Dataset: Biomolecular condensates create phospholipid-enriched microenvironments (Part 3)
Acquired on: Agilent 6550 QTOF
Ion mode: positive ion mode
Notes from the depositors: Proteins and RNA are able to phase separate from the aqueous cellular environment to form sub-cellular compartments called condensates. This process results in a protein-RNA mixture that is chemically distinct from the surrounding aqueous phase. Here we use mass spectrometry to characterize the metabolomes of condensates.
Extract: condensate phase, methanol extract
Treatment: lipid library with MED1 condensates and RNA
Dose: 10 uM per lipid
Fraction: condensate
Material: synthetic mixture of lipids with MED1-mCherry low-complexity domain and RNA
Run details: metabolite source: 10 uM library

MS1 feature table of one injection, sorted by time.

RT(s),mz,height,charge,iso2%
1046,695.098,1.5e4,-,-
1046,309.279,2.7e3,-,-
1047,357.274,3.5e3,-,-
1047,421.333,2.9e3,-,-
1047,275.236,2.6e3,-,-
1048,367.992,6.8e4,-,-
1048,344.014,1.0e4,-,-
1048,704.046,6.8e3,-,-
1048,387.978,3.3e3,-,-
1048,345.238,3.2e3,-,-
1048,344.221,2.9e3,-,-
1048,638.101,2.7e3,-,-
1049,176.139,8.8e3,-,-
1049,682.064,5.8e3,-,-
1050,286.209,2.8e3,-,-
1051,726.028,7.2e3,-,-
1051,271.202,3.3e3,-,-
1052,748.010,5.9e3,1,-
1052,696.101,4.4e3,-,-
1052,328.252,2.6e3,-,-
1053,301.212,4.6e3,-,-
1053,324.002,3.6e3,-,-
1053,769.991,3.6e3,-,-
1054,368.994,1.1e4,1,-
1054,705.049,3.4e3,-,-
1054,226.188,3.1e3,-,-
1055,365.996,4.9e3,-,-
1055,449.338,3.5e3,-,-
1055,321.203,3.0e3,-,-
1055,256.194,2.7e3,-,-
1057,302.020,5.9e3,-,-
1057,451.316,2.7e3,-,-
1058,389.974,3.9e4,1,-
1058,529.925,2.8e3,-,-
1060,261.145,4.1e3,-,-
1060,355.222,3.5e3,-,-
1060,129.102,2.7e3,-,-
1060,285.108,2.7e3,-,-
1061,283.263,5.4e3,-,-
1061,341.240,2.7e3,-,-
1062,263.164,4.4e3,-,-
1062,309.121,3.9e3,-,-
1062,471.976,3.2e3,-,-
1062,289.244,3.1e3,-,-
1063,177.124,4.8e3,-,-
1064,507.943,9.8e3,-,-
1065,256.999,3.0e3,-,-
1066,709.114,5.4e3,-,-
1066,303.157,3.9e3,-,-
1066,357.131,3.2e3,-,-
1066,363.287,2.6e3,-,-
1067,133.097,1.5e4,-,-
1067,718.082,3.5e3,-,-
1067,148.998,3.2e3,-,-
1067,303.268,2.7e3,-,-
1068,469.078,3.2e3,-,-
1068,382.887,3.0e3,-,-
1069,233.190,2.7e3,-,-
1070,147.113,3.1e4,1,-
1070,65.018,3.4e3,-,-
1070,289.252,3.2e3,-,-
1070,275.170,2.8e3,-,-
1071,301.216,5.0e3,-,-
1071,426.292,4.9e3,-,-
1071,285.241,4.0e3,-,-
1072,284.994,1.5e4,-,-
1072,374.063,6.3e3,-,-
1072,323.007,4.1e3,-,-
1072,210.121,3.2e3,-,-
1072,331.223,2.6e3,-,-
1073,336.928,3.9e3,-,-
1073,292.960,3.5e3,-,-
1073,244.178,3.1e3,-,-
1073,346.171,2.9e3,-,-
1073,308.992,2.6e3,-,-
1074,433.005,1.7e4,1,-
1074,159.001,1.1e4,-,-
1074,240.919,7.4e3,-,-
1074,339.066,6.4e3,-,-
1074,559.048,3.9e3,-,-
1074,162.941,3.0e3,-,-
1074,202.991,2.9e3,-,-
1075,241.004,2.3e4,-,-
1075,403.008,2.1e4,-,-
1075,299.225,7.7e3,-,-
1075,463.029,6.5e3,-,-
1075,367.257,3.6e3,-,-
1075,228.985,3.1e3,-,-
1075,775.060,2.7e3,-,-
1075,244.181,2.7e3,-,-
1076,381.026,5.3e4,1,-
1076,140.959,1.5e4,-,-
1076,360.046,1.4e4,1,-
1076,761.044,9.0e3,-,-
1076,366.997,7.1e3,-,-
1076,457.042,6.0e3,-,-
1076,449.000,5.6e3,-,-
1076,257.179,3.9e3,-,-
1076,567.014,3.5e3,-,-
1076,208.167,2.9e3,-,-
1077,381.165,1.8e4,-,-
1077,128.954,9.1e3,-,-
1077,62.981,8.3e3,-,-
1077,783.026,6.1e3,-,-
1077,304.965,5.4e3,-,-
1077,740.063,3.4e3,-,-
1077,271.198,3.1e3,-,-
1077,319.261,2.9e3,-,-
1077,396.045,2.7e3,-,-
1077,361.162,2.6e3,-,-
1078,289.106,3.7e3,-,-
1078,531.003,3.4e3,-,-
1078,493.040,3.0e3,-,-
1079,226.988,2.3e4,-,-
1079,76.997,1.5e4,-,-
1079,81.031,1.2e4,-,-
1079,501.006,6.6e3,-,-
1079,515.008,5.8e3,-,-
1079,393.298,4.3e3,-,-
1079,598.955,3.3e3,-,-
1079,360.906,3.1e3,-,-
1079,323.256,2.9e3,-,-
1079,327.079,2.6e3,-,-
1080,187.999,1.6e4,-,-
1080,105.996,1.3e4,-,-
1080,289.142,1.0e4,-,-
1080,232.952,7.5e3,-,-
1080,479.024,7.2e3,-,-
1080,259.016,6.6e3,-,-
1080,323.218,4.3e3,-,-
1080,339.156,4.2e3,-,-
1080,371.288,3.7e3,-,-
1080,357.273,3.6e3,-,-
1081,351.002,4.3e4,1,-
1081,218.937,2.6e4,-,-
1081,485.011,7.9e3,-,-
1081,153.063,6.9e3,-,-
1081,343.257,4.3e3,-,-
1082,120.987,9.6e3,-,-
1082,477.045,8.3e3,-,-
1082,144.985,6.6e3,-,-
1082,313.064,6.5e3,-,-
1082,314.239,4.0e3,-,-
1082,413.191,3.9e3,-,-
1082,326.939,3.5e3,-,-
1082,404.922,3.3e3,-,-
1082,245.079,2.8e3,-,-
1082,328.254,2.8e3,-,-
1083,231.061,1.8e4,-,-
1083,122.096,7.9e3,-,-
1083,167.079,6.4e3,-,-
1083,305.208,3.4e3,-,-
1084,233.079,8.3e3,-,-
1084,437.153,6.6e3,-,-
1084,271.003,4.2e3,-,-
1084,463.168,3.8e3,-,-
1084,404.011,2.9e3,-,-
1084,198.985,2.9e3,-,-
1084,148.982,2.8e3,-,-
1085,338.065,2.6e4,-,-
1085,397.160,1.2e4,1,-
1085,455.062,4.6e3,-,-
1085,189.000,4.1e3,-,-
1085,382.169,4.0e3,-,-
1085,243.937,3.0e3,-,-
1085,271.202,2.9e3,-,-
1086,395.042,1.8e4,-,-
1086,313.236,1.5e4,-,-
1086,321.240,6.1e3,-,-
1086,288.158,3.8e3,-,-
1086,321.204,3.6e3,-,-
1086,479.163,3.0e3,-,-
1086,636.941,2.6e3,-,-
1087,355.150,2.2e4,1,-
1087,261.111,1.0e4,1,-
1087,140.068,8.3e3,-,-
1087,429.186,7.7e3,1,-
1087,300.885,6.2e3,-,-
1087,291.230,6.0e3,-,-
1087,731.096,4.7e3,-,-
1087,299.256,4.2e3,-,-
1087,753.078,3.2e3,-,-
1087,290.146,2.9e3,-,-
1088,302.147,8.0e3,-,-
1088,341.020,4.6e3,-,-
1088,319.224,3.8e3,-,-
1088,339.038,3.3e3,-,-
1088,365.261,2.9e3,-,-
1089,177.014,2.4e4,-,-
1089,345.167,1.1e4,-,-
1089,297.240,1.0e4,-,-
1089,305.172,7.8e3,-,-
1089,576.974,4.4e3,-,-
1089,285.107,2.9e3,-,-
1090,373.060,4.3e4,-,-
1090,739.062,1.1e4,-,-
1090,281.173,8.1e3,-,-
1090,222.962,3.6e3,-,-
1090,254.982,3.0e3,-,-
1090,327.079,2.8e3,-,-
1090,554.991,2.6e3,-,-
1091,369.167,9.1e3,-,-
1091,471.058,3.9e3,-,-
1091,292.192,3.1e3,-,-
1092,425.289,1.9e4,-,-
1092,361.021,3.8e3,-,-
1092,270.212,3.5e3,-,-
1092,199.134,3.0e3,-,-
1092,343.291,2.7e3,-,-
1092,278.265,2.7e3,-,-
1093,184.968,7.2e3,-,-
1093,280.205,3.5e3,-,-
1093,220.934,3.1e3,-,-
1093,298.243,3.0e3,-,-
1094,248.134,1.9e4,-,-
1094,219.936,3.8e3,-,-
1094,208.167,3.0e3,-,-
1094,175.111,2.7e3,-,-
1095,300.939,3.9e3,-,-
1095,141.065,3.0e3,-,-
1095,266.915,2.7e3,-,-
1095,303.228,2.7e3,-,-
1096,316.161,2.1e4,-,-
1096,717.080,1.3e4,-,-
1097,387.075,7.4e3,-,-
1097,251.127,6.1e3,-,-
1097,261.221,2.7e3,-,-
1098,292.160,4.7e3,-,-
1098,287.235,4.2e3,-,-
1098,217.082,3.5e3,-,-
1098,363.252,3.1e3,-,-
1099,263.163,4.3e3,-,-
1099,273.177,3.6e3,-,-
1099,257.114,3.1e3,-,-
1100,327.254,9.9e3,-,-
1100,265.142,5.1e3,-,-
1100,421.333,3.3e3,-,-
1101,332.185,1.3e4,-,-
1101,278.903,1.0e4,-,-
1101,264.245,2.7e3,-,-
1102,154.975,6.6e3,-,-
1102,305.268,2.9e3,-,-
1103,199.178,1.1e4,-,-
1103,299.222,8.6e3,-,-
1103,419.241,7.2e3,-,-
1103,88.978,6.1e3,-,-
1103,375.215,4.1e3,-,-
1103,287.231,3.5e3,-,-
1103,341.240,3.1e3,-,-
1103,361.197,2.9e3,-,-
1104,301.142,3.6e4,-,-
1104,365.094,1.4e4,-,-
1104,285.206,1.3e4,-,-
1104,327.209,7.6e3,-,-
1104,303.156,4.5e3,-,-
1105,289.106,3.6e3,-,-
1106,223.095,1.0e4,-,-
1106,263.199,6.5e3,-,-
1106,680.422,6.2e3,-,-
1106,301.213,5.5e3,-,-
1106,299.256,4.3e3,-,-
1106,217.105,4.2e3,-,-
1106,195.065,3.4e3,-,-
1106,259.161,2.9e3,-,-
1107,244.934,1.1e4,-,-
1107,308.153,7.7e3,-,-
1107,305.246,5.0e3,-,-
1107,271.200,3.3e3,-,-
1107,361.047,2.7e3,-,-
1108,300.166,1.8e4,-,-
1108,258.949,5.3e3,-,-
1108,287.198,4.0e3,-,-
1108,345.201,3.4e3,-,-
1108,109.101,3.2e3,-,-
1108,365.192,3.1e3,-,-
1109,679.418,1.3e4,-,-
1109,273.220,4.3e3,-,-
1109,275.167,4.0e3,-,-
1109,391.210,3.3e3,-,-
1109,336.078,2.6e3,-,-
1110,363.178,1.4e4,1,-
1110,235.132,7.5e3,-,-
1110,281.137,5.0e3,-,-
1110,349.233,2.6e3,-,-
1111,277.144,2.0e4,-,-
1111,269.209,1.1e4,-,-
1111,357.128,5.5e3,-,-
1111,711.408,4.0e3,-,-
1111,363.321,3.3e3,-,-
1112,291.157,2.2e4,-,-
1112,153.091,3.8e3,-,-
1112,289.175,3.6e3,-,-
1112,207.100,3.5e3,-,-
1112,292.919,3.4e3,-,-
1113,279.202,1.4e4,-,-
1113,129.102,3.2e3,-,-
1113,319.261,3.0e3,-,-
1113,332.155,2.9e3,-,-
1114,209.079,1.3e4,-,-
1114,354.239,4.5e3,-,-
1114,349.271,3.9e3,-,-
1115,414.120,3.4e3,-,-
1115,245.187,3.3e3,-,-
1115,193.122,3.0e3,-,-
1115,322.295,2.8e3,-,-
1115,357.310,2.7e3,-,-
1116,218.146,3.5e3,-,-
1116,280.206,3.0e3,-,-
1116,250.223,2.6e3,-,-
1117,317.172,2.3e4,1,-
1117,335.128,6.1e3,-,-
1117,265.106,6.0e3,-,-
1117,249.145,5.2e3,-,-
1117,487.303,3.1e3,-,-
1117,155.107,3.0e3,-,-
1117,185.117,2.8e3,-,-
1118,687.132,6.2e3,-,-
1118,95.085,4.1e3,-,-
1118,253.178,3.9e3,-,-
1118,199.134,3.1e3,-,-
1118,286.208,3.1e3,-,-
1118,428.285,3.0e3,-,-
1118,289.214,2.6e3,-,-
1119,273.218,4.5e3,-,-
1119,107.089,4.5e3,-,-
1119,243.195,3.3e3,-,-
1120,296.210,7.2e3,-,-
1120,251.162,5.1e3,-,-
1120,359.184,4.9e3,-,-
1120,264.196,4.2e3,-,-
1120,123.081,2.8e3,-,-
1120,109.101,2.7e3,-,-
1120,270.143,2.7e3,-,-
1121,341.274,5.1e3,-,-
1121,211.095,4.7e3,-,-
1121,281.209,4.3e3,-,-
1121,385.302,3.8e3,-,-
1121,259.166,3.0e3,-,-
1121,401.214,2.7e3,-,-
1121,207.137,2.7e3,-,-
1122,715.489,8.5e3,1,-
1122,223.130,5.6e3,-,-
1122,338.342,5.6e3,-,-
1122,238.143,4.2e3,-,-
1122,281.248,3.6e3,-,-
1122,257.210,3.3e3,-,-
1122,449.338,3.0e3,-,-
1122,260.161,2.8e3,-,-
1123,303.198,6.9e3,-,-
1123,239.126,6.5e3,-,-
1123,88.075,6.2e3,-,-
1123,255.194,4.7e3,-,-
1123,367.257,4.6e3,-,-
1123,643.346,4.1e3,-,-
1123,102.055,4.0e3,-,-
1123,264.242,3.2e3,-,-
1123,357.237,2.6e3,-,-
1123,217.120,2.6e3,-,-
1124,331.188,1.4e4,-,-
1124,267.158,9.9e3,1,-
1124,305.246,4.5e3,-,-
1124,415.244,3.4e3,-,-
1124,321.274,3.1e3,-,-
1124,207.174,3.0e3,-,-
1124,675.466,2.9e3,-,-
1124,131.082,2.8e3,-,-
1125,255.158,6.0e3,-,-
1125,287.233,5.6e3,-,-
1125,355.224,4.6e3,-,-
1125,344.223,3.2e3,-,-
1125,278.263,3.0e3,-,-
1125,129.066,2.6e3,-,-
1125,210.193,3.9e3,-,-
1125,413.336,3.4e3,-,-
1125,239.090,3.0e3,-,-
1126,291.193,7.3e3,-,-
1126,169.087,5.4e3,-,-
1126,261.222,4.0e3,-,-
1126,385.132,3.2e3,-,-
1126,340.082,2.6e3,-,-
1127,236.171,6.6e3,-,-
1127,265.214,3.5e3,-,-
1127,292.194,3.4e3,-,-
1127,923.013,3.4e3,-,-
1128,335.181,1.2e4,-,-
1128,195.101,6.3e3,-,-
1128,220.142,5.7e3,-,-
1128,355.294,5.4e3,-,-
1128,313.144,5.1e3,-,-
1128,273.179,4.1e3,-,-
1128,339.225,4.0e3,-,-
1128,167.106,3.5e3,-,-
1129,309.042,1.1e4,-,-
1129,331.151,9.3e3,-,-
1129,372.256,5.3e3,-,-
1129,371.318,4.7e3,-,-
1129,228.232,4.3e3,-,-
1129,297.278,4.0e3,-,-
1129,287.198,3.5e3,-,-
1129,195.137,3.4e3,-,-
